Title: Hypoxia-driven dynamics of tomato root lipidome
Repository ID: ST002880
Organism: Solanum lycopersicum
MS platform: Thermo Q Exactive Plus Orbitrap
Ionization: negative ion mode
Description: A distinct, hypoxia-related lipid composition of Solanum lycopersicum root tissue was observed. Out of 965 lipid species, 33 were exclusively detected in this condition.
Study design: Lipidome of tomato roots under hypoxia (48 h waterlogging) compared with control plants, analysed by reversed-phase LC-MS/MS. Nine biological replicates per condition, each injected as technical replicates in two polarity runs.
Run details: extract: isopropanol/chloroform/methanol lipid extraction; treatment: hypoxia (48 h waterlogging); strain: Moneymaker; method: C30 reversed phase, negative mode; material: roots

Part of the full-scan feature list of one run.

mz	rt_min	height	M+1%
729.471	10.43	6.6e4	-
143.070	10.43	5.3e4	-
112.981	10.44	6.8e4	-
113.023	10.46	1.0e5	-
887.514	10.47	3.3e5	-
113.023	10.49	9.1e4	-
112.980	10.49	8.8e4	-
841.513	10.50	1.4e5	44
765.520	10.57	5.6e4	-
112.980	10.58	7.4e4	-
887.514	10.59	3.5e5	53
600.467	10.61	5.4e4	-
933.504	10.62	1.9e5	58
836.517	10.62	8.9e4	40
231.931	10.65	1.5e5	-
239.059	10.65	1.1e5	-
113.023	10.66	1.2e5	-
112.980	10.69	1.4e5	-
798.529	10.69	1.3e5	59
113.988	10.71	3.8e5	-
226.978	10.71	1.7e5	-
112.944	10.71	7.7e4	-
113.925	10.72	2.2e5	-
142.928	10.72	1.9e5	-
173.925	10.72	1.1e5	-
158.990	10.72	8.0e4	-
739.457	10.72	5.6e4	46
113.988	10.73	3.8e5	-
212.910	10.73	3.3e5	-
149.936	10.73	3.3e5	-
112.980	10.73	1.3e5	-
808.514	10.76	3.3e5	48
447.348	10.76	1.3e5	30
782.498	10.76	6.6e4	-
112.946	10.77	1.3e5	-
756.482	10.78	1.6e5	44
134.893	10.80	2.0e5	-
113.023	10.80	9.7e4	-
112.981	10.81	1.1e5	-
765.516	10.81	7.3e4	-
